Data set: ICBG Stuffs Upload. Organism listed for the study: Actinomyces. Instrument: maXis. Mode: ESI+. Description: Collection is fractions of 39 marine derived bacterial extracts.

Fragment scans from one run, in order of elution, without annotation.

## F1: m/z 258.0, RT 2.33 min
picco 112.9 int. 35, picco 139.0 int. 34, picco 147.3 int. 45, picco 187.9 int. 44, picco 196.9 int. 36, picco 198.9 int. 53, picco 206.9 int. 42, picco 216.9 int. 100, picco 234.9 int. 33, picco 253.0 int. 66

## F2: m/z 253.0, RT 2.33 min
picco 105.0 int. 18, picco 158.9 int. 17, picco 175.0 int. 24, picco 198.9 int. 87, picco 199.9 int. 21, picco 200.9 int. 20, picco 216.9 int. 93, picco 217.4 int. 17, picco 235.0 int. 100, picco 253.0 int. 23

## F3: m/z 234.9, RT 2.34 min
picco 121.9 int. 28, picco 139.0 int. 24, picco 157.0 int. 34, picco 193.9 int. 26, picco 198.9 int. 100, picco 199.9 int. 29, picco 208.9 int. 26, picco 210.9 int. 40, picco 216.9 int. 68, picco 235.0 int. 56

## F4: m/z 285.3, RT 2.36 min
picco 97.5 int. 64, picco 135.1 int. 62, picco 135.1 int. 57, picco 206.9 int. 54, picco 216.9 int. 98, picco 225.9 int. 71, picco 235.0 int. 100, picco 240.9 int. 62, picco 247.0 int. 57, picco 273.9 int. 57

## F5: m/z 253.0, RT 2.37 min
picco 180.9 int. 26, picco 198.9 int. 100, picco 208.9 int. 25, picco 212.9 int. 22, picco 216.9 int. 68, picco 217.9 int. 29, picco 221.9 int. 24, picco 235.0 int. 62, picco 236.0 int. 25, picco 253.0 int. 23

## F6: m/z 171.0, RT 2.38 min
picco 75.6 int. 51, picco 107.0 int. 53, picco 112.0 int. 55, picco 116.9 int. 77, picco 117.9 int. 41, picco 127.4 int. 40, picco 134.9 int. 100, picco 143.0 int. 40, picco 152.9 int. 78, picco 164.1 int. 56

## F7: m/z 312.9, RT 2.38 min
picco 88.1 int. 44, picco 209.9 int. 46, picco 237.9 int. 43, picco 245.4 int. 49, picco 254.9 int. 47, picco 258.9 int. 74, picco 259.9 int. 47, picco 269.9 int. 43, picco 294.9 int. 100, picco 312.9 int. 56

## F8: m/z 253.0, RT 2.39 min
picco 130.6 int. 18, picco 140.9 int. 17, picco 180.9 int. 28, picco 198.9 int. 100, picco 216.9 int. 64, picco 218.9 int. 20, picco 234.9 int. 94, picco 235.9 int. 32, picco 237.0 int. 24, picco 253.0 int. 19

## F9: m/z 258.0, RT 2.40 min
picco 125.0 int. 50, picco 183.9 int. 52, picco 191.9 int. 59, picco 211.7 int. 66, picco 217.4 int. 51, picco 217.9 int. 50, picco 218.9 int. 51, picco 234.9 int. 100, picco 237.9 int. 47, picco 239.9 int. 55

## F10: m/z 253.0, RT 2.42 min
picco 180.9 int. 27, picco 198.9 int. 100, picco 199.9 int. 23, picco 208.9 int. 31, picco 216.9 int. 81, picco 234.9 int. 77, picco 235.9 int. 28, picco 252.9 int. 45, picco 252.9 int. 35, picco 253.0 int. 28

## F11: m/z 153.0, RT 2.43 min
picco 46.2 int. 31, picco 61.0 int. 25, picco 61.0 int. 19, picco 116.9 int. 100, picco 134.1 int. 23, picco 134.9 int. 47, picco 146.1 int. 10

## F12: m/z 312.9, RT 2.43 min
picco 102.4 int. 55, picco 177.0 int. 52, picco 225.9 int. 56, picco 226.2 int. 54, picco 258.9 int. 88, picco 276.9 int. 100, picco 290.9 int. 51, picco 294.9 int. 90, picco 295.9 int. 51, picco 312.9 int. 68

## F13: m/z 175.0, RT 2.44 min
picco 53.5 int. 22, picco 55.5 int. 23, picco 116.9 int. 22, picco 126.0 int. 22, picco 139.0 int. 100, picco 140.0 int. 21, picco 157.0 int. 50, picco 158.0 int. 23, picco 159.0 int. 22, picco 175.0 int. 39

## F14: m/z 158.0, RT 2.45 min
picco 98.0 int. 80, picco 107.0 int. 70, picco 107.0 int. 39, picco 108.7 int. 39, picco 123.0 int. 41, picco 125.0 int. 100, picco 125.5 int. 39, picco 126.0 int. 47, picco 134.0 int. 79, picco 134.5 int. 45

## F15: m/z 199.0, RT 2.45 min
picco 59.6 int. 32, picco 98.8 int. 24, picco 116.9 int. 30, picco 121.0 int. 54, picco 134.9 int. 24, picco 139.0 int. 100, picco 140.9 int. 38, picco 157.0 int. 78, picco 159.0 int. 34, picco 175.0 int. 87

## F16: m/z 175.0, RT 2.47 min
picco 107.0 int. 24, picco 108.0 int. 25, picco 116.0 int. 24, picco 121.0 int. 32, picco 126.9 int. 23, picco 134.0 int. 25, picco 139.0 int. 100, picco 157.0 int. 51, picco 159.0 int. 42, picco 175.0 int. 40

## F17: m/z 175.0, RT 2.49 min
picco 107.0 int. 35, picco 114.5 int. 33, picco 121.0 int. 27, picco 139.0 int. 69, picco 144.0 int. 34, picco 157.0 int. 31, picco 158.0 int. 36, picco 159.0 int. 35, picco 163.0 int. 29, picco 175.0 int. 100

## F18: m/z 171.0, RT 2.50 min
picco 78.7 int. 55, picco 85.0 int. 50, picco 109.0 int. 48, picco 116.9 int. 38, picco 125.0 int. 49, picco 126.5 int. 41, picco 134.0 int. 100, picco 134.9 int. 90, picco 135.9 int. 44, picco 152.9 int. 37

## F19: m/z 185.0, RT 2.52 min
picco 89.0 int. 66, picco 99.0 int. 39, picco 107.0 int. 55, picco 116.0 int. 86, picco 116.9 int. 51, picco 118.5 int. 41, picco 125.0 int. 83, picco 134.0 int. 100, picco 143.0 int. 60, picco 144.0 int. 41

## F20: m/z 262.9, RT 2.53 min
picco 70.5 int. 27, picco 114.4 int. 32, picco 119.0 int. 31, picco 160.9 int. 31, picco 198.9 int. 100, picco 213.9 int. 31, picco 217.0 int. 31, picco 234.9 int. 30, picco 236.0 int. 29, picco 244.9 int. 34

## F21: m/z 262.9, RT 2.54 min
picco 118.1 int. 40, picco 180.9 int. 60, picco 182.9 int. 41, picco 183.0 int. 42, picco 191.0 int. 40, picco 198.9 int. 52, picco 200.9 int. 40, picco 201.9 int. 40, picco 216.9 int. 100, picco 246.9 int. 39

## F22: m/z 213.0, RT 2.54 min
picco 55.5 int. 20, picco 116.0 int. 53, picco 117.0 int. 33, picco 125.0 int. 51, picco 134.0 int. 100, picco 134.9 int. 29, picco 143.0 int. 34, picco 164.5 int. 20, picco 173.0 int. 19, picco 174.0 int. 20

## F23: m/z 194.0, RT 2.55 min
picco 96.5 int. 36, picco 109.0 int. 28, picco 116.9 int. 34, picco 134.9 int. 100, picco 141.0 int. 30, picco 153.0 int. 36, picco 157.0 int. 32, picco 168.9 int. 29, picco 171.0 int. 62, picco 177.0 int. 31

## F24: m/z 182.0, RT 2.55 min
picco 107.0 int. 36, picco 116.0 int. 43, picco 124.8 int. 34, picco 124.9 int. 35, picco 127.9 int. 34, picco 134.0 int. 100, picco 143.0 int. 39, picco 153.0 int. 40, picco 157.0 int. 71, picco 164.0 int. 41

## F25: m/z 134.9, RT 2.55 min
picco 86.1 int. 59, picco 89.0 int. 65, picco 98.0 int. 70, picco 107.0 int. 100, picco 116.9 int. 66, picco 120.9 int. 45, picco 125.0 int. 45, picco 125.5 int. 56, picco 134.9 int. 30

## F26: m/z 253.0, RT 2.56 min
picco 94.5 int. 15, picco 164.0 int. 20, picco 168.9 int. 17, picco 180.9 int. 19, picco 198.9 int. 100, picco 199.9 int. 23, picco 216.9 int. 54, picco 221.9 int. 17, picco 234.9 int. 78, picco 252.9 int. 30

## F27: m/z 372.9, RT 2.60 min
picco 140.5 int. 59, picco 226.9 int. 56, picco 239.9 int. 65, picco 289.9 int. 54, picco 318.9 int. 93, picco 326.9 int. 55, picco 330.4 int. 53, picco 336.9 int. 100, picco 336.9 int. 49, picco 354.9 int. 66

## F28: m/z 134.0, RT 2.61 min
picco 59.5 int. 28, picco 89.0 int. 100, picco 116.9 int. 38, picco 125.0 int. 50

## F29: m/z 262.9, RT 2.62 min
picco 116.0 int. 55, picco 121.0 int. 50, picco 147.0 int. 50, picco 189.0 int. 50, picco 198.9 int. 52, picco 198.9 int. 90, picco 216.9 int. 69, picco 232.4 int. 66, picco 234.9 int. 100, picco 238.9 int. 57

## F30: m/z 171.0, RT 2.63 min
picco 89.0 int. 56, picco 98.0 int. 59, picco 116.0 int. 55, picco 116.9 int. 75, picco 118.9 int. 54, picco 125.0 int. 100, picco 134.0 int. 51, picco 134.9 int. 74, picco 143.0 int. 54, picco 153.0 int. 51

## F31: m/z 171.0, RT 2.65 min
picco 45.2 int. 42, picco 61.9 int. 49, picco 107.0 int. 69, picco 116.9 int. 68, picco 134.0 int. 51, picco 134.9 int. 100, picco 136.9 int. 47, picco 153.0 int. 77, picco 153.0 int. 46, picco 155.0 int. 44

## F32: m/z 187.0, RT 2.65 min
picco 98.0 int. 52, picco 101.9 int. 37, picco 116.0 int. 33, picco 120.9 int. 53, picco 134.0 int. 45, picco 135.0 int. 100, picco 143.5 int. 76, picco 144.0 int. 35, picco 145.9 int. 39, picco 175.0 int. 34

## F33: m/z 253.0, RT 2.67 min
picco 139.0 int. 21, picco 147.9 int. 23, picco 177.9 int. 21, picco 198.9 int. 54, picco 208.9 int. 49, picco 216.9 int. 41, picco 218.9 int. 37, picco 234.9 int. 100, picco 236.9 int. 28, picco 238.9 int. 25

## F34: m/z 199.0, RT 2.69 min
picco 117.0 int. 24, picco 121.0 int. 52, picco 134.9 int. 24, picco 139.0 int. 56, picco 157.0 int. 100, picco 158.0 int. 26, picco 159.0 int. 81, picco 175.0 int. 72, picco 176.0 int. 27, picco 176.9 int. 29

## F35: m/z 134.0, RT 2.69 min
picco 45.2 int. 16, picco 89.0 int. 42, picco 107.0 int. 100, picco 108.0 int. 12, picco 134.0 int. 54

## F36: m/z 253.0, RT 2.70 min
picco 166.5 int. 21, picco 183.9 int. 23, picco 198.9 int. 43, picco 208.9 int. 25, picco 216.9 int. 100, picco 234.9 int. 69, picco 235.0 int. 19, picco 235.9 int. 26, picco 252.9 int. 28, picco 253.0 int. 26

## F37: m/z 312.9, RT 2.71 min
picco 117.1 int. 31, picco 153.8 int. 25, picco 194.0 int. 32, picco 230.9 int. 31, picco 258.9 int. 26, picco 261.9 int. 27, picco 276.9 int. 71, picco 291.4 int. 25, picco 294.9 int. 100, picco 312.9 int. 64

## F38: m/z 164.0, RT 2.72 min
picco 74.7 int. 45, picco 107.0 int. 47, picco 107.5 int. 44, picco 117.0 int. 46, picco 125.0 int. 42, picco 134.0 int. 100, picco 134.9 int. 39, picco 140.0 int. 48, picco 143.0 int. 50, picco 155.0 int. 62

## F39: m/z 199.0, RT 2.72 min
picco 121.0 int. 31, picco 123.0 int. 34, picco 123.9 int. 25, picco 139.0 int. 52, picco 141.0 int. 29, picco 143.0 int. 23, picco 153.8 int. 27, picco 157.0 int. 100, picco 159.0 int. 50, picco 175.0 int. 76

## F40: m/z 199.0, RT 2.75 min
picco 95.1 int. 40, picco 115.7 int. 38, picco 121.0 int. 56, picco 122.9 int. 51, picco 139.0 int. 48, picco 141.0 int. 67, picco 152.1 int. 45, picco 157.0 int. 85, picco 175.0 int. 100, picco 177.0 int. 49

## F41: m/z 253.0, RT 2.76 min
picco 175.0 int. 22, picco 176.9 int. 24, picco 180.9 int. 22, picco 198.9 int. 100, picco 208.9 int. 26, picco 216.9 int. 70, picco 217.9 int. 21, picco 234.9 int. 92, picco 236.9 int. 28, picco 252.9 int. 21

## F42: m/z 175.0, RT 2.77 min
picco 107.0 int. 28, picco 114.0 int. 29, picco 125.5 int. 33, picco 133.0 int. 28, picco 134.9 int. 32, picco 139.0 int. 66, picco 145.0 int. 31, picco 157.0 int. 89, picco 175.0 int. 100, picco 175.0 int. 32

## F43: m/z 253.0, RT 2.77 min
picco 67.1 int. 29, picco 107.0 int. 28, picco 157.0 int. 25, picco 168.9 int. 47, picco 180.9 int. 55, picco 198.9 int. 52, picco 216.9 int. 73, picco 222.9 int. 32, picco 234.9 int. 100, picco 236.9 int. 33

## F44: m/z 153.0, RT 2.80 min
picco 116.9 int. 100, picco 116.9 int. 15, picco 123.0 int. 26, picco 134.9 int. 25

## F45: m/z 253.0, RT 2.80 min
picco 198.9 int. 44, picco 199.4 int. 19, picco 200.9 int. 19, picco 202.9 int. 22, picco 215.0 int. 30, picco 216.9 int. 21, picco 218.9 int. 29, picco 234.9 int. 100, picco 235.9 int. 29, picco 253.0 int. 37

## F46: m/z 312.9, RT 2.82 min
picco 215.9 int. 30, picco 238.9 int. 30, picco 243.4 int. 27, picco 253.9 int. 28, picco 258.9 int. 100, picco 259.9 int. 41, picco 276.9 int. 77, picco 290.9 int. 30, picco 294.9 int. 90, picco 312.9 int. 39

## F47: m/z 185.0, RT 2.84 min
picco 50.7 int. 22, picco 70.5 int. 20, picco 89.5 int. 21, picco 107.0 int. 33, picco 116.0 int. 38, picco 125.0 int. 100, picco 134.0 int. 50, picco 139.0 int. 21, picco 143.0 int. 35, picco 146.0 int. 22

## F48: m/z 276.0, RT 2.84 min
picco 117.0 int. 39, picco 163.9 int. 35, picco 167.8 int. 35, picco 168.9 int. 40, picco 198.9 int. 47, picco 199.0 int. 38, picco 200.9 int. 35, picco 234.9 int. 100, picco 235.0 int. 37, picco 242.9 int. 40

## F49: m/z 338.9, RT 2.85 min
picco 202.0 int. 49, picco 232.9 int. 50, picco 254.9 int. 53, picco 258.9 int. 100, picco 260.9 int. 48, picco 264.9 int. 58, picco 286.9 int. 49, picco 288.9 int. 62, picco 291.4 int. 48, picco 310.4 int. 61

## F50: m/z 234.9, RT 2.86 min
picco 111.0 int. 39, picco 160.9 int. 46, picco 164.9 int. 45, picco 171.0 int. 38, picco 180.9 int. 57, picco 191.9 int. 36, picco 198.9 int. 45, picco 200.9 int. 51, picco 216.9 int. 100, picco 234.9 int. 94

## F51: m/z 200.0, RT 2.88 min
picco 98.0 int. 30, picco 122.9 int. 34, picco 134.9 int. 28, picco 135.8 int. 29, picco 139.0 int. 67, picco 157.0 int. 100, picco 159.0 int. 40, picco 175.0 int. 71, picco 177.0 int. 28, picco 178.0 int. 35

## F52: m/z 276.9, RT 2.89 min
picco 153.0 int. 38, picco 162.9 int. 40, picco 180.9 int. 55, picco 198.9 int. 43, picco 212.9 int. 74, picco 212.9 int. 41, picco 216.9 int. 54, picco 235.0 int. 100, picco 250.9 int. 42, picco 269.9 int. 37

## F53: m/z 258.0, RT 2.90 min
picco 115.6 int. 52, picco 134.0 int. 44, picco 139.0 int. 42, picco 179.9 int. 40, picco 198.9 int. 81, picco 205.9 int. 44, picco 216.9 int. 100, picco 224.1 int. 42, picco 242.9 int. 51, picco 256.0 int. 44

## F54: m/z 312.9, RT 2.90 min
picco 227.9 int. 35, picco 250.9 int. 37, picco 270.9 int. 36, picco 276.9 int. 100, picco 289.8 int. 34, picco 291.9 int. 35, picco 294.9 int. 79, picco 295.9 int. 46, picco 296.9 int. 54, picco 312.9 int. 83

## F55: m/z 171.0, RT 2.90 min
picco 85.0 int. 40, picco 90.3 int. 35, picco 107.0 int. 36, picco 116.9 int. 64, picco 126.0 int. 44, picco 134.0 int. 33, picco 134.9 int. 100, picco 137.9 int. 53, picco 153.0 int. 35, picco 171.0 int. 45

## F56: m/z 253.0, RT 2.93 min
picco 157.0 int. 24, picco 198.9 int. 55, picco 199.9 int. 32, picco 200.9 int. 28, picco 216.9 int. 44, picco 221.9 int. 25, picco 234.9 int. 100, picco 235.9 int. 26, picco 237.0 int. 28, picco 253.0 int. 48

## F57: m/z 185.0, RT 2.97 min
picco 98.0 int. 49, picco 107.0 int. 86, picco 116.0 int. 31, picco 116.5 int. 36, picco 117.0 int. 28, picco 125.0 int. 43, picco 134.0 int. 100, picco 134.5 int. 28, picco 143.0 int. 33, picco 157.0 int. 45

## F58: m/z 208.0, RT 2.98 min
picco 68.1 int. 38, picco 139.0 int. 100, picco 139.0 int. 43, picco 141.0 int. 41, picco 143.9 int. 48, picco 147.0 int. 38, picco 148.9 int. 34, picco 156.9 int. 40, picco 157.0 int. 39, picco 187.0 int. 39

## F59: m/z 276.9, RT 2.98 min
picco 95.1 int. 65, picco 157.0 int. 50, picco 190.9 int. 56, picco 194.9 int. 50, picco 198.9 int. 100, picco 214.4 int. 60, picco 216.9 int. 62, picco 218.9 int. 83, picco 232.4 int. 56, picco 235.0 int. 79

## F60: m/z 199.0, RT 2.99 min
picco 104.3 int. 40, picco 121.0 int. 39, picco 125.0 int. 37, picco 128.5 int. 41, picco 139.0 int. 43, picco 157.0 int. 88, picco 157.0 int. 38, picco 159.0 int. 91, picco 169.0 int. 37, picco 175.0 int. 100

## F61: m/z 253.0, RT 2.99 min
picco 167.9 int. 28, picco 182.4 int. 27, picco 198.9 int. 60, picco 199.9 int. 24, picco 200.9 int. 24, picco 216.9 int. 49, picco 217.4 int. 25, picco 235.0 int. 100, picco 235.9 int. 23, picco 253.0 int. 43

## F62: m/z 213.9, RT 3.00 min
picco 89.0 int. 30, picco 98.0 int. 100, picco 99.0 int. 28, picco 107.0 int. 33, picco 125.0 int. 42, picco 134.9 int. 43, picco 143.0 int. 37, picco 152.9 int. 29, picco 155.0 int. 30, picco 204.9 int. 29

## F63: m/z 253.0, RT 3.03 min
picco 167.9 int. 26, picco 180.9 int. 29, picco 181.9 int. 28, picco 198.9 int. 91, picco 216.9 int. 74, picco 217.9 int. 36, picco 234.9 int. 100, picco 235.9 int. 25, picco 236.9 int. 29, picco 252.9 int. 40

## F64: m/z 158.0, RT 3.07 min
picco 55.8 int. 34, picco 79.9 int. 34, picco 107.0 int. 45, picco 116.0 int. 43, picco 120.9 int. 53, picco 134.0 int. 100, picco 135.0 int. 49, picco 135.0 int. 42, picco 143.0 int. 74, picco 143.5 int. 39

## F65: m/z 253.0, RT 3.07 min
picco 65.9 int. 15, picco 76.9 int. 20, picco 120.9 int. 14, picco 167.5 int. 14, picco 180.9 int. 33, picco 198.9 int. 74, picco 216.9 int. 29, picco 218.9 int. 17, picco 234.9 int. 100, picco 253.0 int. 24

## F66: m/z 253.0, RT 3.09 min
picco 135.2 int. 30, picco 140.0 int. 31, picco 198.9 int. 100, picco 201.9 int. 33, picco 208.9 int. 41, picco 211.9 int. 35, picco 216.9 int. 98, picco 218.9 int. 43, picco 235.0 int. 98, picco 253.0 int. 37

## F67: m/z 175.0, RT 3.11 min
picco 89.5 int. 23, picco 107.0 int. 27, picco 116.9 int. 26, picco 134.0 int. 37, picco 139.0 int. 28, picco 157.0 int. 100, picco 159.0 int. 21, picco 164.9 int. 27, picco 173.0 int. 21, picco 175.0 int. 21

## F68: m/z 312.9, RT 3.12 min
picco 194.9 int. 30, picco 203.0 int. 32, picco 223.4 int. 30, picco 258.9 int. 54, picco 259.9 int. 41, picco 276.9 int. 64, picco 277.9 int. 40, picco 278.9 int. 50, picco 290.9 int. 30, picco 294.9 int. 100

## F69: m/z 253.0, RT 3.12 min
picco 142.1 int. 21, picco 198.9 int. 78, picco 206.4 int. 22, picco 208.9 int. 27, picco 216.9 int. 34, picco 217.9 int. 30, picco 233.0 int. 24, picco 235.0 int. 100, picco 235.9 int. 24, picco 253.0 int. 33

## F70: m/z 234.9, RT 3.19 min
picco 167.9 int. 58, picco 182.9 int. 44, picco 186.9 int. 48, picco 195.9 int. 31, picco 198.9 int. 96, picco 208.9 int. 42, picco 216.9 int. 100, picco 222.8 int. 32, picco 232.4 int. 36, picco 234.9 int. 97

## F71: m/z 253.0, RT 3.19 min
picco 90.3 int. 21, picco 121.0 int. 27, picco 160.9 int. 19, picco 180.9 int. 20, picco 198.9 int. 49, picco 216.9 int. 62, picco 222.9 int. 23, picco 234.9 int. 100, picco 235.9 int. 32, picco 253.0 int. 33

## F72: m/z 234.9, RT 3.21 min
picco 121.9 int. 30, picco 132.9 int. 30, picco 158.9 int. 40, picco 180.9 int. 70, picco 182.9 int. 30, picco 198.9 int. 100, picco 200.9 int. 45, picco 208.9 int. 47, picco 216.9 int. 60, picco 235.0 int. 63

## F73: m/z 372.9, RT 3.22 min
picco 108.4 int. 47, picco 140.1 int. 45, picco 163.3 int. 46, picco 227.2 int. 39, picco 272.2 int. 39, picco 275.9 int. 46, picco 336.9 int. 100, picco 338.9 int. 44, picco 351.9 int. 43, picco 354.9 int. 58

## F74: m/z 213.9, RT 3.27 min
picco 98.0 int. 46, picco 98.0 int. 45, picco 116.0 int. 100, picco 116.9 int. 51, picco 125.0 int. 91, picco 134.0 int. 60, picco 134.5 int. 54, picco 135.0 int. 45, picco 143.0 int. 89, picco 155.0 int. 46

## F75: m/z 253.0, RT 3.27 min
picco 121.0 int. 31, picco 180.9 int. 33, picco 198.9 int. 79, picco 199.9 int. 52, picco 200.9 int. 56, picco 204.8 int. 31, picco 216.9 int. 84, picco 234.9 int. 100, picco 235.9 int. 43, picco 236.9 int. 43

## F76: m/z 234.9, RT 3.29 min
picco 115.0 int. 56, picco 139.0 int. 45, picco 143.0 int. 62, picco 160.9 int. 79, picco 170.6 int. 53, picco 182.9 int. 54, picco 189.1 int. 58, picco 192.1 int. 44, picco 198.9 int. 100, picco 235.0 int. 51

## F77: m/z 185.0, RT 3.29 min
picco 89.0 int. 53, picco 107.0 int. 51, picco 116.0 int. 31, picco 125.0 int. 49, picco 132.9 int. 21, picco 134.0 int. 100, picco 139.0 int. 25, picco 143.0 int. 22, picco 157.0 int. 32, picco 173.0 int. 29

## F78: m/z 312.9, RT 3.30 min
picco 209.9 int. 33, picco 229.2 int. 38, picco 242.9 int. 39, picco 255.9 int. 37, picco 258.9 int. 36, picco 276.9 int. 36, picco 278.9 int. 43, picco 294.9 int. 100, picco 296.9 int. 63, picco 308.9 int. 39

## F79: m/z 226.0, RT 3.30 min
picco 72.8 int. 54, picco 103.0 int. 53, picco 107.0 int. 63, picco 139.0 int. 100, picco 145.9 int. 53, picco 157.0 int. 82, picco 157.0 int. 63, picco 164.9 int. 52, picco 175.0 int. 88, picco 192.9 int. 57

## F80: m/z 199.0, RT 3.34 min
picco 121.0 int. 31, picco 134.9 int. 42, picco 139.0 int. 25, picco 141.0 int. 40, picco 151.0 int. 24, picco 153.0 int. 25, picco 157.0 int. 100, picco 159.0 int. 41, picco 175.0 int. 39, picco 177.0 int. 57

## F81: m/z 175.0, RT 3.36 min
picco 48.9 int. 27, picco 82.2 int. 31, picco 107.0 int. 29, picco 108.0 int. 40, picco 138.9 int. 55, picco 143.0 int. 31, picco 156.0 int. 35, picco 157.0 int. 100, picco 164.0 int. 35, picco 175.0 int. 43

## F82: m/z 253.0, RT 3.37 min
picco 88.7 int. 17, picco 150.4 int. 20, picco 183.9 int. 32, picco 198.9 int. 25, picco 200.9 int. 17, picco 216.9 int. 56, picco 222.0 int. 18, picco 223.9 int. 17, picco 235.0 int. 100, picco 253.0 int. 38

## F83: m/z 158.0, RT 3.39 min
picco 89.0 int. 86, picco 98.0 int. 100, picco 107.0 int. 100, picco 116.0 int. 84, picco 116.9 int. 58, picco 134.0 int. 95, picco 134.9 int. 43, picco 135.0 int. 58, picco 135.0 int. 59, picco 144.0 int. 55

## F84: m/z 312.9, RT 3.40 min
picco 56.8 int. 20, picco 153.9 int. 19, picco 246.9 int. 24, picco 258.9 int. 38, picco 259.9 int. 20, picco 270.9 int. 21, picco 276.9 int. 100, picco 278.9 int. 20, picco 281.9 int. 21, picco 294.9 int. 33

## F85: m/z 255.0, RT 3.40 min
picco 134.9 int. 20, picco 193.9 int. 23, picco 198.9 int. 47, picco 199.9 int. 31, picco 216.9 int. 35, picco 234.9 int. 100, picco 236.0 int. 21, picco 236.9 int. 20, picco 236.9 int. 21, picco 252.9 int. 30

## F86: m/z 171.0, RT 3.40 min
picco 80.0 int. 38, picco 98.0 int. 100, picco 116.0 int. 52, picco 116.9 int. 35, picco 134.9 int. 69, picco 143.0 int. 41, picco 144.5 int. 47, picco 148.0 int. 34, picco 153.0 int. 34, picco 171.0 int. 38

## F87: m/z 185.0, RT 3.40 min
picco 98.0 int. 41, picco 107.0 int. 30, picco 116.0 int. 28, picco 125.0 int. 54, picco 125.5 int. 48, picco 127.9 int. 28, picco 134.0 int. 100, picco 139.0 int. 35, picco 143.0 int. 54, picco 148.9 int. 28

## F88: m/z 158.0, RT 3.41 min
picco 89.0 int. 39, picco 98.0 int. 58, picco 107.0 int. 35, picco 116.0 int. 81, picco 120.0 int. 40, picco 134.0 int. 100, picco 134.9 int. 51, picco 143.0 int. 65, picco 148.9 int. 39, picco 153.0 int. 69

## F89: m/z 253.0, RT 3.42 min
picco 146.6 int. 28, picco 167.9 int. 27, picco 180.9 int. 27, picco 198.8 int. 28, picco 198.9 int. 61, picco 200.9 int. 32, picco 208.9 int. 52, picco 216.9 int. 100, picco 235.0 int. 100, picco 252.9 int. 58

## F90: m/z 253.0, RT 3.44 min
picco 130.9 int. 22, picco 151.2 int. 21, picco 171.6 int. 22, picco 198.9 int. 73, picco 199.9 int. 32, picco 207.0 int. 25, picco 216.9 int. 56, picco 230.9 int. 22, picco 235.0 int. 100, picco 236.0 int. 35

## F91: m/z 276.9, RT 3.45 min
picco 171.0 int. 43, picco 174.9 int. 42, picco 180.9 int. 53, picco 183.9 int. 43, picco 185.9 int. 45, picco 198.9 int. 63, picco 212.9 int. 39, picco 216.9 int. 100, picco 221.9 int. 50, picco 235.0 int. 68

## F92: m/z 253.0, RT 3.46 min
picco 120.9 int. 22, picco 180.9 int. 41, picco 198.9 int. 67, picco 199.4 int. 21, picco 200.9 int. 22, picco 208.9 int. 25, picco 216.9 int. 73, picco 234.9 int. 100, picco 237.0 int. 39, picco 253.0 int. 40

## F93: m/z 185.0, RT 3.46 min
picco 89.0 int. 48, picco 107.0 int. 48, picco 107.9 int. 36, picco 125.0 int. 39, picco 134.0 int. 88, picco 134.5 int. 38, picco 143.0 int. 100, picco 157.0 int. 36, picco 159.0 int. 54, picco 175.0 int. 36

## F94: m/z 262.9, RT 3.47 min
picco 54.0 int. 39, picco 61.3 int. 38, picco 87.2 int. 42, picco 99.0 int. 41, picco 107.5 int. 54, picco 201.0 int. 42, picco 209.9 int. 39, picco 212.9 int. 44, picco 235.0 int. 100, picco 244.9 int. 42

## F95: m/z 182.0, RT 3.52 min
picco 93.6 int. 47, picco 98.0 int. 75, picco 107.0 int. 49, picco 116.0 int. 75, picco 121.0 int. 38, picco 125.0 int. 75, picco 134.0 int. 100, picco 134.9 int. 46, picco 143.0 int. 55, picco 157.0 int. 44

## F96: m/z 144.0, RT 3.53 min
picco 49.3 int. 21, picco 89.0 int. 36, picco 94.2 int. 38, picco 116.9 int. 29, picco 125.0 int. 41, picco 128.4 int. 34, picco 134.0 int. 100, picco 134.5 int. 43, picco 134.9 int. 40, picco 139.0 int. 38

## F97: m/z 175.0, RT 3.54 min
picco 55.1 int. 42, picco 55.9 int. 34, picco 98.0 int. 52, picco 134.9 int. 56, picco 139.0 int. 53, picco 151.5 int. 31, picco 152.9 int. 35, picco 157.0 int. 100, picco 166.0 int. 31, picco 175.0 int. 70

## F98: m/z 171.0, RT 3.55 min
picco 98.0 int. 40, picco 98.5 int. 42, picco 116.0 int. 56, picco 130.0 int. 41, picco 134.0 int. 100, picco 134.9 int. 37, picco 135.9 int. 63, picco 136.0 int. 36, picco 143.0 int. 53, picco 164.0 int. 42

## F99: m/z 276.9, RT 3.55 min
picco 134.9 int. 34, picco 153.0 int. 42, picco 192.9 int. 34, picco 194.9 int. 38, picco 198.9 int. 61, picco 212.9 int. 32, picco 216.9 int. 30, picco 217.9 int. 30, picco 235.0 int. 100, picco 237.0 int. 30

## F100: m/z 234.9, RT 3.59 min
picco 110.0 int. 43, picco 139.0 int. 81, picco 149.9 int. 38, picco 165.9 int. 44, picco 173.6 int. 39, picco 183.9 int. 39, picco 186.9 int. 88, picco 198.9 int. 69, picco 216.9 int. 83, picco 235.0 int. 100
